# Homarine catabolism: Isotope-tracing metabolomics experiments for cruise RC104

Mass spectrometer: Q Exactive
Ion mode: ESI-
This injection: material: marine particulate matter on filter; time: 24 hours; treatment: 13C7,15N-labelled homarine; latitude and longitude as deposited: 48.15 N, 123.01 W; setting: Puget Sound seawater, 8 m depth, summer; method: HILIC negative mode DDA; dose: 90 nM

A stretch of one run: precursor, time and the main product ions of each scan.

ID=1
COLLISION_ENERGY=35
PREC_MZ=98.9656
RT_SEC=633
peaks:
57.0449, 88
60.0292, 100

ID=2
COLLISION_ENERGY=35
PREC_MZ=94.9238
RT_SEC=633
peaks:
76.9689, 100
94.9239, 14

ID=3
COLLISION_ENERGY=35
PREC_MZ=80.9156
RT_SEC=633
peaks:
80.9156, 100
80.9639, 4
81.0446, 3

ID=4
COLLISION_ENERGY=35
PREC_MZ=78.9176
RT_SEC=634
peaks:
78.9177, 100
78.9579, 1

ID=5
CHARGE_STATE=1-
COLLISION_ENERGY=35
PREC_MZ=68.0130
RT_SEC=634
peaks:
50.0024, 28
59.8069, 2
63.4029, 2
65.9973, 3
68.0130, 100

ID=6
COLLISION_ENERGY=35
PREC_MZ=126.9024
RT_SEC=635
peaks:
75.0034, 3
75.9849, 4
81.0446, 21
126.9026, 100

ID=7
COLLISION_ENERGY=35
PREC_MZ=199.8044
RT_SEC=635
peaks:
162.8383, 100
164.8354, 93
199.8045, 98

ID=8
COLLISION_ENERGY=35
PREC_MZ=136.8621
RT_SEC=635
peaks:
65.9976, 1
77.0120, 1
78.9177, 5
82.9847, 1
93.0334, 1
99.9246, 1
136.8618, 100

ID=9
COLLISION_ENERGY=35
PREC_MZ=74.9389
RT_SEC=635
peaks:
57.3374, 12
57.5706, 15
59.9662, 34
72.9919, 46
74.9390, 100

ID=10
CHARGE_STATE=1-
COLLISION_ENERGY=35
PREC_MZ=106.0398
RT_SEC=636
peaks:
59.9953, 3
64.0181, 12
65.0133, 17
79.0290, 1
106.0399, 100

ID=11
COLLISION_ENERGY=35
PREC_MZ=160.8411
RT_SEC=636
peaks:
80.9155, 1
160.8413, 100

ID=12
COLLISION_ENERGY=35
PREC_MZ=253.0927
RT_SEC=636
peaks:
59.0126, 68
71.0126, 49
73.0282, 6
83.0127, 3
85.0283, 13
87.0076, 6
89.0232, 60
95.0125, 4
101.0232, 70
113.0233, 30
119.0339, 17
143.0340, 6
161.0447, 27
179.0554, 9
198.9537, 14
216.9650, 6
219.9604, 4
253.0929, 100

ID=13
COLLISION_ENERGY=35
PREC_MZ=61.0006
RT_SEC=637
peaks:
60.9919, 100

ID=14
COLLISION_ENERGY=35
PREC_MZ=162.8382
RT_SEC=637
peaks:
119.0490, 1
121.0509, 1
162.8383, 100

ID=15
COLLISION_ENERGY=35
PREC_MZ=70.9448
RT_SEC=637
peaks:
50.4967, 5
51.7426, 5
56.8962, 5
57.9717, 8
70.9449, 100

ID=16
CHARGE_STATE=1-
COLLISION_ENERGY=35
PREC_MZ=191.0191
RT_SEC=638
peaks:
63.9632, 24
78.9177, 45
80.9156, 54
82.0153, 26
85.0284, 42
85.0508, 26
99.0298, 25
132.8855, 40
135.0757, 30
141.0312, 25
150.0677, 25
154.9589, 100
172.9251, 49
172.9339, 26

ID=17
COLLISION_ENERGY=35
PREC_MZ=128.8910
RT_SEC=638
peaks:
85.0283, 1
128.8911, 100

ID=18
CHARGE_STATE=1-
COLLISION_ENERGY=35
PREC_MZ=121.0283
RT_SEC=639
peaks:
63.9079, 17
76.0383, 28
112.1016, 16
121.0284, 100

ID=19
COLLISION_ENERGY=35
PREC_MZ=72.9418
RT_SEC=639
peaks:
55.0090, 4
55.2182, 4
59.7037, 5
70.4192, 4
71.2897, 4
72.9419, 100

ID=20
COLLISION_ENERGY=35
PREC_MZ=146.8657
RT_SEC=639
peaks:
105.0447, 1
146.8658, 100

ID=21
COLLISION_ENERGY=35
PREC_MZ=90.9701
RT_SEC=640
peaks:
50.0024, 16
59.9661, 2
64.0181, 2
64.0396, 2
65.0134, 3
74.9896, 23
75.9609, 5
90.9702, 100

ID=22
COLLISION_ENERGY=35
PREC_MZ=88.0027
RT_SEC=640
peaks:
55.0056, 10
62.0093, 14
68.9984, 12
88.0028, 100

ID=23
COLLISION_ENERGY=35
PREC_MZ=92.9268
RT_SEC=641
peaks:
65.0133, 4
65.9973, 3
70.0067, 1
73.0102, 1
79.9354, 1
79.9580, 1
92.9268, 100

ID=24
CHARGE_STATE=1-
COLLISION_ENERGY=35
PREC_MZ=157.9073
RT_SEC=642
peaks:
61.9872, 100
92.0494, 8
131.0354, 2
157.9075, 69

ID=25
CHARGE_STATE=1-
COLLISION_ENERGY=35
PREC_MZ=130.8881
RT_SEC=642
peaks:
65.0133, 1
87.0440, 2
89.0133, 1
130.8883, 100

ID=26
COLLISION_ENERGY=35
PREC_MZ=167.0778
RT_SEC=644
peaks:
79.9562, 5
80.9640, 100
122.0844, 58
124.0142, 3
132.8669, 50
149.0672, 74
167.0779, 22

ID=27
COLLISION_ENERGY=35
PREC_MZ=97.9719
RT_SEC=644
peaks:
61.9872, 100
70.0287, 54
81.9519, 63
97.9706, 93

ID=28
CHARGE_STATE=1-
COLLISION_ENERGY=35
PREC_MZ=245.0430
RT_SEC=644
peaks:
78.9579, 57
96.9685, 5
152.9950, 88
171.0057, 37
245.0431, 100

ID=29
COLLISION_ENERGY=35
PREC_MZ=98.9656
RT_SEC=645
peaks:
60.9919, 97
61.5695, 78
65.7017, 73
70.5667, 100
70.6213, 75
70.6475, 87
73.6940, 78

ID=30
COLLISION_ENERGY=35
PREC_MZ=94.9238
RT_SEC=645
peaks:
76.9688, 100
94.9239, 15

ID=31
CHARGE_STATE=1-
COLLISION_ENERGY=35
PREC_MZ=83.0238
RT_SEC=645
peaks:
72.8749, 1
77.9756, 1
83.0239, 100

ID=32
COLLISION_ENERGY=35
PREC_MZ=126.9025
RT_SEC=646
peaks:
53.9864, 3
61.9963, 3
67.0037, 3
68.9729, 3
88.0915, 3
126.9026, 100

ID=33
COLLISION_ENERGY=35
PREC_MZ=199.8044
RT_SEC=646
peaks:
162.8383, 100
164.8353, 92
199.8045, 93

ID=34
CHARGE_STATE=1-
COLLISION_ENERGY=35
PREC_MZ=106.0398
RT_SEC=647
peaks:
59.9954, 1
63.0272, 1
64.0181, 10
65.0133, 13
106.0399, 100

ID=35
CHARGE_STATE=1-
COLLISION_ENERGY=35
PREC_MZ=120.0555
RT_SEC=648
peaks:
61.9872, 24
65.0133, 5
75.0350, 3
79.0291, 6
93.9916, 3
110.9364, 3
120.0556, 100

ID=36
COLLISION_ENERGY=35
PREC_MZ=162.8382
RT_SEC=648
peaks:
121.0509, 1
162.8383, 100

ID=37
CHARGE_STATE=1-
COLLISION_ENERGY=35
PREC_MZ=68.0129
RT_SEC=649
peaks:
50.0024, 30
51.5036, 2
53.8383, 3
57.5792, 2
60.2431, 2
68.0130, 100

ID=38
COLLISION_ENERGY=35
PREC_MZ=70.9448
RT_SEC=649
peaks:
51.7513, 5
51.8268, 5
52.0837, 5
56.9184, 5
70.9449, 100

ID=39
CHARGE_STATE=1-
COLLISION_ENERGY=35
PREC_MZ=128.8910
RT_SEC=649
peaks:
85.0283, 3
128.8911, 100

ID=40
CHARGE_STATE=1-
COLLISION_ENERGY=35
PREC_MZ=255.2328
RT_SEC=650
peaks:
92.9267, 2
144.8687, 6
156.9558, 1
169.7962, 1
192.9747, 1
198.9537, 3
213.2370, 1
216.9642, 1
218.2143, 3
219.8449, 3
255.2329, 100

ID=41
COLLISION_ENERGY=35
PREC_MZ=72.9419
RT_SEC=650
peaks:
63.8095, 5
67.3438, 5
67.8101, 5
70.2306, 5
72.9419, 100

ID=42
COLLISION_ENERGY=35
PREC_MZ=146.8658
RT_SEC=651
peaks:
105.0446, 1
146.8658, 100

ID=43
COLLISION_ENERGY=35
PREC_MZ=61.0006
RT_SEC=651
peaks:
60.9919, 100

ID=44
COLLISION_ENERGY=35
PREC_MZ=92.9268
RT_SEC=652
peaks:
53.0393, 1
58.0882, 1
65.0133, 4
65.9973, 2
72.9792, 1
73.0068, 1
73.0528, 1
74.9896, 1
75.8843, 1
90.0427, 1
92.9268, 100

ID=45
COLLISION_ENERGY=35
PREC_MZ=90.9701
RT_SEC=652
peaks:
50.0024, 9
56.0467, 1
59.9661, 3
64.0181, 4
70.9862, 1
74.9895, 14
75.9611, 2
90.9702, 100

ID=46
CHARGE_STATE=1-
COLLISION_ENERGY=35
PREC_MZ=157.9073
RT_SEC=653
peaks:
61.9872, 100
92.0494, 7
114.0230, 2
157.9075, 69

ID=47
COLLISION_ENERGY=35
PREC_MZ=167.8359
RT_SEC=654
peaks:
80.9640, 6
132.8669, 100
167.8360, 15

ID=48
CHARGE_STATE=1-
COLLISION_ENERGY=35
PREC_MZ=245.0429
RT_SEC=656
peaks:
78.9578, 59
96.9684, 4
152.9949, 89
171.0056, 37
245.0430, 100

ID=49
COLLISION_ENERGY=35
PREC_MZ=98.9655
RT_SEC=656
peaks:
50.8744, 79
53.4899, 78
56.6260, 77
57.2745, 71
57.6649, 86
70.6695, 85
73.7197, 79
80.2839, 88
80.8380, 100
94.3017, 79
95.8080, 83

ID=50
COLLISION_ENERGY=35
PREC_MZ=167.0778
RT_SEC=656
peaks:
79.9562, 3
80.9640, 74
122.0844, 86
124.0142, 4
132.8668, 35
149.0672, 100
167.0779, 29

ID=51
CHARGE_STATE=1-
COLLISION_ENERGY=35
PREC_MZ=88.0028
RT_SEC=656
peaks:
62.9855, 10
76.0955, 10
88.0028, 100

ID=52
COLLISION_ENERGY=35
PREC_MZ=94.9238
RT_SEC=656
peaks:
76.9688, 100
94.9239, 15

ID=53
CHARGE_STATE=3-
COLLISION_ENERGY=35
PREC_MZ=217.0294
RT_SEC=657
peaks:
57.0334, 15
72.7212, 18
85.0285, 22
157.0611, 22
190.8769, 16
199.0610, 100
217.0297, 61
219.3771, 58
227.7666, 16
281.7792, 17
341.0904, 15
357.0778, 16
388.9026, 16
390.2232, 16
426.3652, 16
429.4953, 16
430.6894, 15
566.4464, 16

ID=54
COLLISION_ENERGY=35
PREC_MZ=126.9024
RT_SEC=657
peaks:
64.0801, 3
84.0190, 3
87.1083, 4
126.9026, 100

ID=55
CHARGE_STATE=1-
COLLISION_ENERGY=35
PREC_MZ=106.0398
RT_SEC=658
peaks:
59.9953, 3
64.0181, 11
65.0133, 15
79.0290, 1
106.0399, 100

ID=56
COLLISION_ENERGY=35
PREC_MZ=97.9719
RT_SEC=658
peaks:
60.9919, 54
61.9872, 100
70.0285, 46
76.0059, 50
80.0994, 44
97.9708, 83

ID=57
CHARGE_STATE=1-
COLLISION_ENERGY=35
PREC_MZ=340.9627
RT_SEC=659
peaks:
78.9578, 14
100.9287, 4
136.9488, 11
154.9148, 29
156.9121, 44
171.0056, 5
174.9227, 5
192.9754, 9
210.9416, 19
210.9861, 14
212.9385, 31
228.9523, 14
230.9492, 16
234.9863, 4
267.0128, 95
269.0110, 19
302.9896, 68
304.9866, 100

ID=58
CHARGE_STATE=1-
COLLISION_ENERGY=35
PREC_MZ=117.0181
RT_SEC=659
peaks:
73.0283, 100
90.0085, 5
99.0075, 8
99.9246, 7
117.0182, 21

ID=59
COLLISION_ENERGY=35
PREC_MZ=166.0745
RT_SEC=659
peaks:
79.9561, 23
80.9640, 56
102.0550, 4
121.0811, 73
121.0873, 53
122.0844, 55
148.0639, 100
148.0702, 65
149.0672, 50
166.0745, 26

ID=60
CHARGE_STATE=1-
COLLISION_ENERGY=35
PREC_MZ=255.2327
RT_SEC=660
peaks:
92.9267, 3
103.9735, 1
108.9589, 1
127.0504, 1
144.8688, 10
178.8416, 1
198.9537, 1
216.9640, 1
219.8448, 2
255.2329, 100

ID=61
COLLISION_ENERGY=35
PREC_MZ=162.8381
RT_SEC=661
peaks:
59.0126, 1
121.0510, 1
162.8383, 100

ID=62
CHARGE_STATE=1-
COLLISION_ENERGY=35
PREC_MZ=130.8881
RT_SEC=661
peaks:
65.0133, 1
87.0439, 2
89.0133, 1
130.8882, 100

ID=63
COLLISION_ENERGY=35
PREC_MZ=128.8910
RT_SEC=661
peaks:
85.0283, 2
128.8911, 100

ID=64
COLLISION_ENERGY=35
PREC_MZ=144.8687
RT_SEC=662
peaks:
70.0285, 1
83.0490, 1
101.0595, 2
114.0185, 2
118.0399, 3
144.8688, 100

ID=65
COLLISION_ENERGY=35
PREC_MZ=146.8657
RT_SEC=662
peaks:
61.9871, 1
146.8658, 100

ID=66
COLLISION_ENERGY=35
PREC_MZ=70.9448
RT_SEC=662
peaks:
51.7808, 4
52.4119, 5
53.0426, 5
61.6335, 5
64.0749, 5
64.6557, 5
70.9450, 100

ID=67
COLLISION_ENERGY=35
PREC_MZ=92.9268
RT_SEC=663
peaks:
65.0132, 3
70.0108, 1
70.0519, 1
73.0103, 3
73.0633, 1
73.1039, 1
74.9895, 1
92.9268, 100

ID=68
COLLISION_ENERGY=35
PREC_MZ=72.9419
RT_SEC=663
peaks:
58.8872, 5
64.5311, 4
72.9419, 100

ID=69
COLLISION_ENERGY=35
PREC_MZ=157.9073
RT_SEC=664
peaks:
61.9871, 100
92.0493, 4
157.9074, 69

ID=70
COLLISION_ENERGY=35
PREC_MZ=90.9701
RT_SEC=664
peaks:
50.0024, 8
64.0181, 2
65.0132, 1
74.9895, 10
75.9609, 2
88.1070, 1
90.9701, 100

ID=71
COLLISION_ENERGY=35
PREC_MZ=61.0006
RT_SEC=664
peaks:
60.9919, 100

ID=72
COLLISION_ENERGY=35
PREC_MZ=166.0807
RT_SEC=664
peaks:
79.9562, 31
80.9640, 91
89.0418, 2
120.0686, 2
121.0811, 74
121.0874, 54
122.0318, 2
122.0845, 91
148.0639, 100
148.0703, 60
149.0673, 91
166.0812, 15

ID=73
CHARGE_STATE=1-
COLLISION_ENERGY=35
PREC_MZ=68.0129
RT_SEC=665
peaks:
50.0024, 35
51.7060, 2
52.4971, 2
53.0569, 2
60.5992, 2
63.8778, 2
63.8978, 3
63.9279, 3
65.9973, 4
66.4847, 2
68.0130, 100

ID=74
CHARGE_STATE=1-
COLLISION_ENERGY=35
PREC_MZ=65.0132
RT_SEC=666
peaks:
50.9772, 1
65.0134, 100
